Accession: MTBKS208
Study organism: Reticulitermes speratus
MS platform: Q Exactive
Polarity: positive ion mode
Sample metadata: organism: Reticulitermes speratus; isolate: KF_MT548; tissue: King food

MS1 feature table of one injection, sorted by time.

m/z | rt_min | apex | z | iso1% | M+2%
387.1364 | 41.08 | 2.1e4 | - | - | -
301.2014 | 41.11 | 3.0e4 | - | - | -
980.2785 | 41.14 | 8.1e4 | 1 | 90 | 75
378.9004 | 41.14 | 4.5e4 | - | - | -
310.2069 | 41.14 | 2.7e4 | - | - | -
510.7836 | 41.21 | 5.2e4 | - | - | -
406.8296 | 41.21 | 2.4e4 | - | - | -
288.9185 | 41.25 | 2.6e4 | - | - | -
396.8725 | 41.25 | 2.6e4 | - | - | -
241.1434 | 41.28 | 2.2e4 | - | - | -
304.2249 | 41.32 | 7.2e4 | - | - | -
275.8898 | 41.32 | 6.3e4 | - | - | -
463.8795 | 41.32 | 2.6e4 | - | - | -
426.8222 | 41.34 | 1.0e5 | - | - | -
511.8003 | 41.34 | 3.1e4 | - | - | -
318.2633 | 41.34 | 2.3e4 | - | - | -
361.9127 | 41.37 | 3.0e4 | - | - | -
325.9821 | 41.37 | 3.0e4 | - | - | -
253.1435 | 41.37 | 2.6e4 | - | - | -
264.8558 | 41.37 | 2.1e4 | - | - | -
304.1912 | 41.40 | 9.4e4 | - | - | -
478.8357 | 41.40 | 9.3e4 | - | - | -
244.9236 | 41.40 | 2.1e4 | - | - | -
304.1784 | 41.43 | 4.5e4 | - | - | -
287.2004 | 41.43 | 2.9e4 | - | - | -
304.1840 | 41.46 | 3.8e4 | - | - | -
287.2768 | 41.46 | 2.1e4 | - | - | -
260.8976 | 41.50 | 5.5e4 | - | - | -
423.2752 | 41.50 | 4.7e4 | 2 | 46 | -
343.8767 | 41.50 | 4.6e4 | - | - | -
379.9179 | 41.50 | 4.1e4 | - | - | -
229.1799 | 41.50 | 2.4e4 | - | - | -
283.2629 | 41.50 | 2.1e4 | - | - | -
288.1804 | 41.52 | 2.3e4 | - | - | -
299.1851 | 41.52 | 2.1e4 | - | - | -
512.7820 | 41.55 | 2.3e4 | - | - | -
416.3735 | 41.55 | 2.1e4 | - | - | -
304.3001 | 41.59 | 7.3e4 | - | - | -
533.3410 | 41.59 | 2.1e4 | - | - | -
554.8694 | 41.65 | 1.1e5 | - | - | -
509.8734 | 41.65 | 8.4e4 | - | - | -
378.9780 | 41.65 | 7.6e4 | - | - | -
538.8339 | 41.65 | 6.2e4 | - | - | -
492.7505 | 41.65 | 6.1e4 | - | - | -
482.8979 | 41.65 | 6.1e4 | - | - | -
535.8256 | 41.65 | 5.8e4 | - | - | -
560.7381 | 41.65 | 4.0e4 | - | - | -
317.1143 | 41.65 | 2.1e4 | - | - | -
290.2313 | 41.69 | 2.6e4 | - | - | -
315.2525 | 41.72 | 2.4e4 | - | - | -
445.8331 | 41.72 | 2.1e4 | - | - | -
394.3529 | 41.75 | 2.5e4 | - | - | -
304.1990 | 41.78 | 5.4e4 | - | - | -
304.3052 | 41.81 | 7.1e4 | - | - | -
663.5331 | 41.84 | 7.2e4 | - | - | -
642.6032 | 41.84 | 4.8e4 | - | - | -
530.8497 | 41.84 | 2.8e4 | - | - | -
344.2276 | 41.84 | 2.2e4 | - | - | -
401.2620 | 41.91 | 2.2e4 | - | - | -
304.2870 | 41.94 | 2.7e4 | - | - | -
268.8545 | 41.94 | 2.6e4 | - | - | -
248.1856 | 41.94 | 2.5e4 | - | - | -
243.0426 | 41.94 | 2.3e4 | - | - | -
494.2346 | 41.94 | 2.1e4 | - | - | -
377.8457 | 41.98 | 4.3e4 | - | - | -
552.7668 | 41.98 | 2.5e4 | - | - | -
374.3265 | 41.98 | 2.2e4 | - | - | -
335.8448 | 41.98 | 2.1e4 | - | - | -
304.2036 | 42.01 | 4.0e4 | - | - | -
630.7852 | 42.01 | 3.1e4 | - | - | -
1054.2982 | 42.04 | 6.3e4 | 1 | 74 | 69
412.8464 | 42.04 | 3.6e4 | - | - | -
305.2359 | 42.04 | 2.7e4 | - | - | -
304.1839 | 42.12 | 5.4e4 | - | - | -
304.3130 | 42.16 | 4.4e4 | - | - | -
305.2688 | 42.16 | 3.8e4 | - | - | -
480.8342 | 42.16 | 2.2e4 | - | - | -
304.2818 | 42.19 | 3.8e4 | - | - | -
468.3046 | 42.19 | 2.1e4 | - | - | -
363.1727 | 42.23 | 2.1e4 | - | - | -
456.8429 | 42.26 | 2.2e4 | - | - | -
304.1937 | 42.28 | 7.5e4 | - | - | -
341.9561 | 42.28 | 2.5e4 | - | - | -
310.2069 | 42.28 | 2.4e4 | - | - | -
379.0137 | 42.31 | 9.6e4 | - | - | -
378.9778 | 42.31 | 3.2e4 | - | - | -
562.7974 | 42.37 | 5.5e4 | - | - | -
462.8617 | 42.41 | 5.8e4 | - | - | -
411.8646 | 42.41 | 4.5e4 | - | - | -
395.8914 | 42.41 | 4.3e4 | - | - | -
332.8320 | 42.41 | 2.5e4 | - | - | -
286.2095 | 42.41 | 2.1e4 | - | - | -
290.8473 | 42.45 | 8.6e4 | - | - | -
304.3094 | 42.45 | 5.4e4 | - | - | -
304.2248 | 42.45 | 4.6e4 | - | - | -
344.8586 | 42.45 | 4.3e4 | - | - | -
446.8882 | 42.45 | 2.8e4 | - | - | -
304.2869 | 42.45 | 2.7e4 | - | - | -
416.3736 | 42.45 | 2.1e4 | - | - | -
232.1906 | 42.45 | 2.1e4 | - | - | -
